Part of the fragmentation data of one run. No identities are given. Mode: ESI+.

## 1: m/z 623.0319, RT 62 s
S (over 50%): [540.0059, 623.0319]
M (10 to 50%): [331.9534, 393.9704, 413.9773, 415.9726, 455.9879, 475.9929, 477.9894, 558.0170]

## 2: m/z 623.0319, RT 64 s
S (over 50%): [540.0065, 623.0320]
M (10 to 50%): [331.9540, 393.9714, 413.9765, 415.9726, 455.9875, 475.9931, 477.9893, 558.0157]

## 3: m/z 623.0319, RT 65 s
S (over 50%): [540.0059, 623.0323]
M (10 to 50%): [331.9546, 393.9706, 413.9774, 415.9734, 455.9873, 475.9930, 477.9891, 558.0165]

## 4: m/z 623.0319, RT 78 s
S (over 50%): [540.0060, 623.0320]
M (10 to 50%): [331.9533, 393.9706, 413.9780, 415.9730, 455.9881, 475.9944, 477.9893, 558.0177]

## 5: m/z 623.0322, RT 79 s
S (over 50%): [540.0064, 623.0319]
M (10 to 50%): [331.9551, 393.9702, 413.9779, 415.9715, 455.9875, 475.9930, 477.9893, 558.0170]

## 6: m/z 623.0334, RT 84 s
S (over 50%): [540.0059, 623.0318]
M (10 to 50%): [331.9530, 393.9702, 413.9764, 415.9727, 455.9873, 475.9931, 477.9888, 558.0186]

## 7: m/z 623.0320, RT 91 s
S (over 50%): [540.0065, 623.0313]
M (10 to 50%): [331.9545, 393.9707, 413.9766, 415.9742, 455.9872, 475.9933, 477.9891, 558.0192]

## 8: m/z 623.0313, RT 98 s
S (over 50%): [540.0059, 623.0314]
M (10 to 50%): [289.9442, 331.9552, 393.9709, 413.9773, 455.9889, 475.9935, 477.9904, 558.0156]

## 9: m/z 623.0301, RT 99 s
S (over 50%): [540.0054, 623.0319]
M (10 to 50%): [331.9544, 393.9705, 413.9765, 415.9724, 455.9878, 475.9945, 477.9900, 558.0165]

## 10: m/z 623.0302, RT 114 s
S (over 50%): [540.0052, 623.0324]
M (10 to 50%): [331.9538, 393.9691, 413.9769, 415.9722, 455.9886, 475.9946, 477.9878, 558.0182]

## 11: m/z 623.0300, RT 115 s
S (over 50%): [540.0057, 623.0328]
M (10 to 50%): [331.9542, 351.9603, 393.9715, 413.9775, 455.9888, 475.9942, 477.9910, 558.0161]

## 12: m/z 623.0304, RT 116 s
S (over 50%): [540.0057, 623.0307]
M (10 to 50%): [331.9538, 393.9704, 413.9767, 415.9727, 455.9887, 475.9937, 477.9894, 558.0159]

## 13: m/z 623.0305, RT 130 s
S (over 50%): [540.0061, 623.0312]
M (10 to 50%): [351.9593, 393.9709, 413.9753, 415.9752, 455.9892, 475.9936, 477.9886, 558.0150]

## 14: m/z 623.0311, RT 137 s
S (over 50%): [540.0068, 623.0309]
M (10 to 50%): [331.9538, 393.9712, 413.9769, 415.9719, 455.9871, 475.9929, 477.9905, 558.0168]

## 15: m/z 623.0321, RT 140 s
S (over 50%): [540.0063, 623.0315]
M (10 to 50%): [331.9544, 393.9709, 413.9758, 415.9724, 455.9887, 475.9961, 477.9884, 558.0184]

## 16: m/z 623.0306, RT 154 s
S (over 50%): [540.0075, 623.0316]
M (10 to 50%): [331.9532, 393.9712, 413.9770, 415.9707, 455.9879, 475.9922, 477.9883, 558.0157]

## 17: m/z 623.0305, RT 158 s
S (over 50%): [540.0051, 623.0333]
M (10 to 50%): [289.9425, 331.9526, 393.9709, 413.9771, 455.9868, 475.9952, 477.9886, 558.0167]

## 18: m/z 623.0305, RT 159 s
S (over 50%): [540.0068, 623.0322]
M (10 to 50%): [289.9432, 331.9544, 393.9716, 413.9771, 455.9882, 475.9962, 477.9898, 558.0170]

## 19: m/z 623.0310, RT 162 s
S (over 50%): [540.0071, 623.0340]
M (10 to 50%): [331.9544, 393.9713, 413.9794, 415.9743, 455.9874, 475.9962, 477.9891, 558.0173]

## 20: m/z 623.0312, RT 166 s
S (over 50%): [540.0048, 623.0321]
M (10 to 50%): [351.9576, 393.9690, 413.9750, 415.9742, 455.9855, 475.9923, 477.9886, 558.0167]

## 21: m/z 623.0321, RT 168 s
S (over 50%): [540.0038, 623.0303]
M (10 to 50%): [331.9543, 351.9599, 393.9701, 413.9778, 455.9855, 475.9931, 477.9881, 558.0172]

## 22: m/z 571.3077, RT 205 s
S (over 50%): [230.1134]
M (10 to 50%): [70.0649, 215.1389, 231.1156, 571.3082]
W (up to 10%): [133.0609, 197.1311, 213.0876, 243.1340, 329.1815]

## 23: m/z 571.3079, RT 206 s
S (over 50%): [230.1138]
M (10 to 50%): [70.0650, 215.1388, 231.1160, 571.3085]
W (up to 10%): [133.0612, 197.1281, 213.0871, 216.1425, 243.1347]

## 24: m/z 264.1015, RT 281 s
S (over 50%): [264.1024]
M (10 to 50%): [91.0541]
W (up to 10%): [70.0648, 120.0470, 120.0809, 151.0459, 160.0524, 169.0577, 199.0627, 245.1279]

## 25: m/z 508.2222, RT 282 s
S (over 50%): [267.1104]
M (10 to 50%): [264.1018]

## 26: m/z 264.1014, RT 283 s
S (over 50%): [264.1017]
M (10 to 50%): [120.0821, 245.1286]
W (up to 10%): [160.0512]

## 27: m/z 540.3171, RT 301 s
S (over 50%): [244.1289]
M (10 to 50%): [70.0649, 147.0763, 226.1558, 245.1322, 540.3166]
W (up to 10%): [86.0959, 203.0859]

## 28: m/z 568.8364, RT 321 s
S (over 50%): [230.1137]
M (10 to 50%): [70.0652, 226.1188, 231.1168, 468.2454, 568.8368]
W (up to 10%): [129.1024, 133.0609, 213.0872, 339.2029]

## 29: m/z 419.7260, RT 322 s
S (over 50%): [230.1137]
M (10 to 50%): [70.0652, 155.0816, 183.1495, 217.1339, 231.1166, 245.1289, 365.2184]
W (up to 10%): [213.0876, 337.2238]

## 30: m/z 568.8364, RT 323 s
S (over 50%): [230.1137]
M (10 to 50%): [70.0652, 226.1189, 231.1166, 339.2029, 468.2455, 568.8372]
W (up to 10%): [129.1026, 133.0610, 213.0873]

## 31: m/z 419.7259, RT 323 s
S (over 50%): [230.1136]
M (10 to 50%): [70.0652, 155.0817, 183.1493, 217.1339, 231.1170, 245.1289, 365.2180]
W (up to 10%): [213.0874, 337.2237]

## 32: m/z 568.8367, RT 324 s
S (over 50%): [230.1137]
M (10 to 50%): [70.0652, 213.0874, 226.1190, 231.1162, 339.2031, 468.2455, 568.8368]
W (up to 10%): [129.1026, 133.0609]

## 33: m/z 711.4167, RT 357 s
S (over 50%): [711.4146]
M (10 to 50%): [598.3304]
W (up to 10%): [70.0653, 215.1385, 461.2709, 501.2815, 599.3333]

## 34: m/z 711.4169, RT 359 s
S (over 50%): [711.4154]
M (10 to 50%): [598.3300]
W (up to 10%): [70.0653, 215.1387, 455.2724, 461.2745, 599.3349]

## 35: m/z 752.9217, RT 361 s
S (over 50%): [215.1395]
M (10 to 50%): [70.0652, 216.1427, 226.1191, 316.1868, 340.1622, 453.2448, 653.3608, 654.3631, 752.9206]

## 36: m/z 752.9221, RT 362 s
S (over 50%): [215.1395]
M (10 to 50%): [70.0654, 216.1425, 226.1187, 316.1872, 340.1620, 453.2467, 653.3607, 654.3628, 752.9200]

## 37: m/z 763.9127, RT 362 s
S (over 50%): [763.9122]
M (10 to 50%): [173.1286, 215.1393, 226.1194, 340.1609]
W (up to 10%): [70.0653, 230.1141, 316.1873, 453.2461, 663.8542]

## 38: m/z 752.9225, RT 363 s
S (over 50%): [215.1398, 653.3627]
M (10 to 50%): [70.0653, 216.1430, 226.1193, 316.1871, 340.1627, 453.2464, 654.3654, 752.9226]

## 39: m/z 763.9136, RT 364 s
S (over 50%): [763.9125]
M (10 to 50%): [173.1284, 215.1396, 226.1192, 340.1618]
W (up to 10%): [70.0650, 230.1136, 316.1873, 453.2477, 663.8550]

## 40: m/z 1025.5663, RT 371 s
S (over 50%): [1025.5651]
M (10 to 50%): [342.1813, 455.2654, 583.3234, 584.3267, 781.4603, 827.4286, 828.4318]
W (up to 10%): [245.1141, 472.2918]

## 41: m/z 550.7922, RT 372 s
S (over 50%): [230.1139]
M (10 to 50%): [70.0655, 136.0761, 155.0819, 183.1499, 231.1166, 235.1445, 263.1390, 337.2239]
W (up to 10%): [217.1339]

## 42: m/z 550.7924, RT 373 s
S (over 50%): [230.1138]
M (10 to 50%): [70.0654, 136.0761, 155.0821, 183.1499, 231.1173, 235.1448, 263.1394, 337.2237]
W (up to 10%): [217.1341]

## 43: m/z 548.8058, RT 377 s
S (over 50%): [230.1137]
M (10 to 50%): [70.0653, 136.0761, 155.0818, 183.1494, 235.1446, 263.1392, 337.2236, 419.7264]
W (up to 10%): [217.1340]

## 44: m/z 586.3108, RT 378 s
S (over 50%): [230.1139]
M (10 to 50%): [70.0654, 136.0762, 143.1177, 213.0868, 337.2254, 586.3084]
W (up to 10%): [183.1489, 231.1164, 578.2965]

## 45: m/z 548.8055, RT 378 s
S (over 50%): [230.1137]
M (10 to 50%): [70.0653, 136.0761, 155.0819, 183.1497, 235.1444, 263.1396, 337.2243]
W (up to 10%): [217.1338, 419.7263]

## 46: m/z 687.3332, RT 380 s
S (over 50%): [229.1555, 687.3318]
M (10 to 50%): [70.0655, 212.1037, 217.0827, 230.1578, 440.2500]
W (up to 10%): [167.0822, 288.1201, 534.2205]

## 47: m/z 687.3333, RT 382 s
S (over 50%): [229.1550]
M (10 to 50%): [70.0654, 212.1032, 217.0823, 230.1583, 288.1195, 440.2512, 687.3318]
W (up to 10%): [167.0820, 534.2187]

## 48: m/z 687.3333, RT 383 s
S (over 50%): [229.1548, 687.3309]
M (10 to 50%): [70.0651, 212.1035, 217.0822, 230.1580, 288.1186, 440.2495]
W (up to 10%): [441.2537, 534.2186]

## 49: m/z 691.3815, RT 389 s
S (over 50%): [244.1294, 691.3781]
M (10 to 50%): [147.0766, 217.1335, 245.1312]
W (up to 10%): [70.0653, 185.0923, 226.1553, 229.1557, 233.0947]

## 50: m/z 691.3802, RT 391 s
S (over 50%): [244.1297, 691.3784]
M (10 to 50%): [70.0654, 147.0771, 217.1331, 245.1329]
W (up to 10%): [185.0924, 226.1565, 229.1564, 233.0956]

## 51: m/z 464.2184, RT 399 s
S (over 50%): [464.2180]
M (10 to 50%): [72.0818, 86.0966, 136.0765, 407.6768]
W (up to 10%): [70.0654, 358.1425, 408.1810]

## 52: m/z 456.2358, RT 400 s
S (over 50%): [136.0760, 235.1445]
M (10 to 50%): [72.0811, 137.0794, 263.1394, 325.1702, 456.2353]
W (up to 10%): [236.1483, 264.1435, 439.1958]

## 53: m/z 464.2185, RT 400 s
S (over 50%): [464.2176]
M (10 to 50%): [72.0807, 86.0964, 136.0759, 407.6769]
W (up to 10%): [70.0654, 358.1417, 408.1811]

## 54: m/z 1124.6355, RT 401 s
S (over 50%): [1124.6328]
M (10 to 50%): [344.1818, 455.2650, 583.3233, 584.3262, 781.4594, 926.4960, 927.4993]
W (up to 10%): [342.1812, 782.4624]

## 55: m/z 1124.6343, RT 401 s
S (over 50%): [1124.6339]
M (10 to 50%): [455.2645, 583.3235, 584.3267, 781.4600, 926.4968, 927.4996]
W (up to 10%): [342.1811, 344.1814, 782.4624]

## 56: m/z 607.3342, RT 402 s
S (over 50%): [230.1139]
M (10 to 50%): [70.0656, 231.1175, 337.2245, 607.3334]
W (up to 10%): [136.0766, 185.1651, 213.0880, 213.1602, 594.3237]

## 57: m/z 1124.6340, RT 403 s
S (over 50%): [1124.6348]
M (10 to 50%): [344.1823, 455.2654, 583.3240, 584.3276, 781.4604, 926.4976, 927.5004]
W (up to 10%): [342.1818, 782.4637]

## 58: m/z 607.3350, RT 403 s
S (over 50%): [230.1138]
M (10 to 50%): [70.0654, 185.1655, 213.1601, 231.1175, 337.2243, 607.3342]
W (up to 10%): [136.0759, 213.0880, 594.3232]

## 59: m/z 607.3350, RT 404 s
S (over 50%): [230.1137]
M (10 to 50%): [70.0657, 136.0761, 231.1163, 337.2227, 607.3329]
W (up to 10%): [183.1503, 185.1655, 213.0874, 213.1604]

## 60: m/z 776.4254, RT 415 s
S (over 50%): [245.1138]
M (10 to 50%): [230.1136, 246.1175, 296.1968, 331.1630, 583.3244, 725.4192, 726.4219, 776.4239]
W (up to 10%): [70.0655]

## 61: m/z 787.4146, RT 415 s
S (over 50%): [787.4144]
M (10 to 50%): [230.1150, 245.1141]
W (up to 10%): [70.0660, 119.0824, 169.1360, 213.0881, 246.1159, 296.1971, 331.1616]

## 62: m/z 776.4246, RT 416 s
S (over 50%): [245.1137]
M (10 to 50%): [230.1138, 246.1171, 296.1977, 725.4178, 776.4242]
W (up to 10%): [70.0656, 331.1620, 583.3238, 726.4202]

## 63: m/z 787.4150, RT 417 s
S (over 50%): [787.4135]
M (10 to 50%): [230.1139, 245.1136, 331.1617]
W (up to 10%): [119.0823, 169.1331, 197.1292, 246.1166, 296.1962]

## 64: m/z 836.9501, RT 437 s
S (over 50%): [836.9461]
M (10 to 50%): [230.1139, 331.1616, 344.1812]
W (up to 10%): [119.0815, 197.1289, 227.1032, 231.1166, 296.1962, 345.1827]

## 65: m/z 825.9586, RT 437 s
S (over 50%): [344.1823, 825.9566]
M (10 to 50%): [227.1035, 230.1146, 296.1979, 331.1620, 345.1856, 583.3237, 725.4181, 726.4229]

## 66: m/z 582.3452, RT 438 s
S (over 50%): [244.1293]
M (10 to 50%): [70.0654, 147.0766, 245.1323, 553.3337]
W (up to 10%): [155.0823, 183.1499, 211.1453, 310.2126, 582.3443]

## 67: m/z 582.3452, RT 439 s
S (over 50%): [244.1293]
M (10 to 50%): [70.0658, 147.0764, 155.0822, 245.1320, 553.3336]
W (up to 10%): [183.1494, 211.1449, 310.2108, 582.3405]

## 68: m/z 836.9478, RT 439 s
S (over 50%): [836.9465]
M (10 to 50%): [230.1137, 331.1618, 344.1816]
W (up to 10%): [119.0823, 197.1277, 227.1039, 244.1299, 296.1972]

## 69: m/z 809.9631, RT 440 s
S (over 50%): [360.1926]
M (10 to 50%): [263.1393, 361.1952, 809.9641]
W (up to 10%): [70.0655, 200.1388]

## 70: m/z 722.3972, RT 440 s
S (over 50%): [722.3943]
M (10 to 50%): [199.1076, 298.1776, 397.2458]
W (up to 10%): [70.0655, 72.0811, 171.1134, 197.1302, 296.1976, 344.1811]

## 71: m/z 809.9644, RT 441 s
S (over 50%): [360.1920]
M (10 to 50%): [263.1391, 361.1960, 809.9598]

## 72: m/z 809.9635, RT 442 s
S (over 50%): [360.1924]
M (10 to 50%): [229.1551, 263.1402, 361.1958, 809.9610]
W (up to 10%): [70.0650, 383.2295]

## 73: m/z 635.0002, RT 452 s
S (over 50%): [328.9948]
M (10 to 50%): [329.9973, 330.9916]

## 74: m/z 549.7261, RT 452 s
S (over 50%): [230.1141]
M (10 to 50%): [70.0657, 213.0883, 231.1171, 245.1290, 261.0078]
W (up to 10%): [133.0611, 183.1492, 217.1349, 337.2228]

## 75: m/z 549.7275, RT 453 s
S (over 50%): [230.1144]
M (10 to 50%): [70.0658, 231.1181, 261.0075]
W (up to 10%): [155.0819, 183.1502, 213.0880, 217.1342, 245.1286, 337.2241]

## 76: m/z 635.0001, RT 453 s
S (over 50%): [328.9950]
M (10 to 50%): [329.9982, 330.9917]

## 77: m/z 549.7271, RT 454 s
S (over 50%): [230.1142]
M (10 to 50%): [70.0656, 231.1170, 261.0082, 337.2224]
W (up to 10%): [155.0831, 183.1504, 213.0884, 245.1308, 549.7239]

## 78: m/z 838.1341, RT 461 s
S (over 50%): [245.1133, 838.1346]
M (10 to 50%): [246.1167]
W (up to 10%): [70.0654, 340.1617, 342.1775, 453.2456, 583.3229, 653.3613, 827.4263]

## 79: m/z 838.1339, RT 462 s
S (over 50%): [245.1138, 838.1342]
M (10 to 50%): [246.1171, 583.3248]
W (up to 10%): [70.0656, 226.1189, 342.1815, 453.2484, 653.3616, 827.4319]

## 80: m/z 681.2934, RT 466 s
S (over 50%): [230.1142]
M (10 to 50%): [70.0653, 231.1171, 261.0078, 337.2227, 681.2914]
W (up to 10%): [183.1502, 217.1341, 263.0049, 365.2199]

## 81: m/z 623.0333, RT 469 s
S (over 50%): [540.0063, 623.0312]
M (10 to 50%): [289.9432, 331.9560, 393.9709, 413.9755, 455.9885, 475.9910, 477.9898, 558.0150]

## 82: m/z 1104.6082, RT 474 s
S (over 50%): [1104.6077]
M (10 to 50%): [344.1810, 990.5444, 991.0446, 991.5460]
W (up to 10%): [200.1394, 228.1344, 992.0474, 992.5547]

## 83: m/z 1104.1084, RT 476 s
S (over 50%): [1104.1050]
M (10 to 50%): [344.1818, 990.5423, 991.0419, 991.5441]
W (up to 10%): [228.1349]

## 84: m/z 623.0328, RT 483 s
S (over 50%): [477.9890, 540.0077, 623.0309]
M (10 to 50%): [331.9546, 393.9719, 413.9778, 415.9731, 455.9884, 475.9922, 558.0170]

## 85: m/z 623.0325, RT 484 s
S (over 50%): [540.0067, 623.0305]
M (10 to 50%): [331.9533, 393.9704, 413.9789, 415.9751, 455.9835, 475.9925, 477.9894, 558.0150]

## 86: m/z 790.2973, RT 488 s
S (over 50%): [229.1555, 790.2956]
M (10 to 50%): [70.0653, 155.0820, 227.0199, 230.1582, 261.0078]
W (up to 10%): [127.0873, 199.0265, 530.2997]

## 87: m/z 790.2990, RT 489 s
S (over 50%): [229.1553]
M (10 to 50%): [155.0822, 230.1589, 261.0075, 790.2960]
W (up to 10%): [70.0657, 127.0869, 227.0196, 302.1505, 530.2982]

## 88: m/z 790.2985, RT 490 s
S (over 50%): [229.1554]
M (10 to 50%): [127.0867, 155.0820, 230.1581, 261.0085, 790.2966]
W (up to 10%): [70.0657, 120.0807, 227.0204, 530.2975]

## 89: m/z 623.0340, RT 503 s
S (over 50%): [540.0051, 623.0308]
M (10 to 50%): [331.9547, 393.9699, 413.9796, 415.9728, 455.9876, 475.9944, 477.9906, 558.0129]

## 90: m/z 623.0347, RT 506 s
S (over 50%): [477.9915, 540.0059, 623.0314]
M (10 to 50%): [289.9433, 331.9546, 393.9702, 413.9775, 455.9878, 475.9919, 558.0206]

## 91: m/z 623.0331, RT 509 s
S (over 50%): [540.0063, 623.0300]
M (10 to 50%): [331.9535, 393.9693, 413.9811, 415.9708, 455.9891, 475.9928, 477.9895, 558.0153]

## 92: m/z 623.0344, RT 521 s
S (over 50%): [477.9890, 540.0060, 623.0318]
M (10 to 50%): [331.9557, 393.9711, 413.9780, 415.9713, 455.9862, 475.9930, 558.0167]

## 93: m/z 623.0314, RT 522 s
S (over 50%): [540.0067, 623.0314]
M (10 to 50%): [331.9554, 393.9715, 413.9783, 415.9775, 455.9888, 475.9943, 477.9894, 558.0166]

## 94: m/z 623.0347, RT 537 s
S (over 50%): [540.0070, 623.0302]
M (10 to 50%): [331.9535, 393.9695, 413.9763, 415.9769, 455.9876, 475.9946, 477.9888, 558.0178]

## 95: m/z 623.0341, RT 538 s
S (over 50%): [540.0063, 623.0317]
M (10 to 50%): [331.9540, 393.9711, 413.9753, 415.9713, 455.9879, 475.9943, 477.9893, 558.0134]

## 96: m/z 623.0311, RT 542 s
S (over 50%): [540.0063, 623.0302]
M (10 to 50%): [269.9360, 393.9723, 413.9760, 415.9726, 455.9865, 475.9950, 477.9908, 558.0187]

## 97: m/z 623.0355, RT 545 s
S (over 50%): [540.0076, 623.0295]
M (10 to 50%): [331.9558, 393.9724, 413.9771, 415.9740, 455.9886, 475.9940, 477.9909, 558.0166]

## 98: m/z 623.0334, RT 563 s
S (over 50%): [540.0055, 623.0315]
M (10 to 50%): [351.9606, 393.9701, 413.9770, 415.9756, 455.9865, 475.9915, 477.9889, 558.0156]

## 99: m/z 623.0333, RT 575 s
S (over 50%): [540.0057, 623.0314]
M (10 to 50%): [331.9548, 351.9620, 393.9705, 413.9783, 455.9895, 475.9965, 477.9895, 558.0191]

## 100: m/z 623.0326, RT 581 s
S (over 50%): [540.0069, 623.0334]
M (10 to 50%): [331.9518, 393.9702, 413.9752, 415.9724, 455.9861, 475.9940, 477.9875, 558.0179]

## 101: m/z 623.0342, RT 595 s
S (over 50%): [540.0076, 623.0334]
M (10 to 50%): [125.9920, 331.9553, 393.9734, 413.9814, 475.9945, 477.9884, 558.0172]

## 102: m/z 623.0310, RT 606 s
S (over 50%): [540.0063, 623.0328]
M (10 to 50%): [331.9527, 393.9703, 413.9772, 415.9724, 455.9891, 475.9943, 477.9908, 558.0170]

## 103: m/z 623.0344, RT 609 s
S (over 50%): [540.0040, 623.0319]
M (10 to 50%): [289.9445, 331.9554, 393.9708, 413.9761, 455.9882, 475.9955, 477.9893, 558.0166]

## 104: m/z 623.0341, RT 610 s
S (over 50%): [477.9891, 540.0040, 623.0317]
M (10 to 50%): [331.9516, 351.9605, 393.9698, 415.9731, 455.9882, 475.9944, 558.0167]

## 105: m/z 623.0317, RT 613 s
S (over 50%): [477.9882, 540.0040, 623.0321]
M (10 to 50%): [331.9554, 351.9607, 393.9714, 413.9767, 455.9890, 475.9926, 558.0183]

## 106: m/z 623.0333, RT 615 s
S (over 50%): [540.0057, 623.0322]
M (10 to 50%): [331.9550, 351.9593, 393.9723, 413.9774, 455.9879, 475.9929, 477.9882, 558.0171]

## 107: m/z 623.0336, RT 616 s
S (over 50%): [477.9922, 540.0050, 623.0311]
M (10 to 50%): [331.9537, 351.9579, 393.9703, 413.9786, 455.9871, 475.9940, 558.0173]

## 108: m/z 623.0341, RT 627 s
S (over 50%): [540.0070, 623.0310]
M (10 to 50%): [331.9546, 351.9630, 393.9698, 413.9780, 455.9870, 475.9952, 477.9893, 558.0194]

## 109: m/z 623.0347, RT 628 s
S (over 50%): [540.0058, 623.0317]
M (10 to 50%): [331.9532, 351.9614, 393.9712, 413.9776, 455.9887, 475.9950, 477.9893, 558.0193]

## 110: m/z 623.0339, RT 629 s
S (over 50%): [540.0070, 623.0287]
M (10 to 50%): [289.9436, 331.9528, 393.9714, 413.9782, 455.9884, 475.9930, 477.9897, 558.0169]

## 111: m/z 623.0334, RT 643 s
S (over 50%): [540.0065, 623.0310]
M (10 to 50%): [331.9560, 393.9695, 413.9791, 415.9735, 455.9871, 475.9948, 477.9897, 558.0171]

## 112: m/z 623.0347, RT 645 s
S (over 50%): [540.0068, 623.0331]
M (10 to 50%): [314.9600, 331.9551, 393.9704, 415.9736, 455.9865, 475.9918, 477.9877, 558.0154]

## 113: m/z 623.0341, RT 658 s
S (over 50%): [540.0071, 623.0292]
M (10 to 50%): [331.9539, 351.9596, 393.9716, 415.9742, 455.9843, 475.9935, 477.9897, 558.0157]

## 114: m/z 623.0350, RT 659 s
S (over 50%): [540.0073, 623.0327]
M (10 to 50%): [289.9443, 351.9643, 393.9720, 413.9783, 415.9733, 455.9863, 477.9916, 558.0166]

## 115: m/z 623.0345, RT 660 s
S (over 50%): [540.0060, 623.0311]
M (10 to 50%): [331.9551, 393.9706, 413.9753, 415.9750, 455.9878, 475.9942, 477.9897, 558.0175]

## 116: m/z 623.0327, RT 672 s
S (over 50%): [477.9906, 540.0065, 623.0325]
M (10 to 50%): [351.9586, 393.9710, 413.9771, 415.9744, 455.9871, 475.9919, 558.0172]

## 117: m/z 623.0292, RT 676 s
S (over 50%): [540.0046, 623.0309]
M (10 to 50%): [351.9617, 393.9704, 413.9767, 415.9749, 455.9906, 475.9942, 477.9869, 558.0173]

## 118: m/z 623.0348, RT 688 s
S (over 50%): [540.0059, 623.0334]
M (10 to 50%): [331.9552, 393.9716, 413.9769, 415.9703, 455.9869, 475.9929, 477.9901, 558.0166]

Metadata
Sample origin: Burkholderia
MS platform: impact
Preparation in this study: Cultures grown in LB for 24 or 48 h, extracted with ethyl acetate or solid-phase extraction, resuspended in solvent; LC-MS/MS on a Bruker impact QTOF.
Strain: Burkholderia cenocepacia J2315
Extract: solid-phase extraction
Time: 24 h
Medium: LB
Data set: Burkholderia trimethoprim LB
Repository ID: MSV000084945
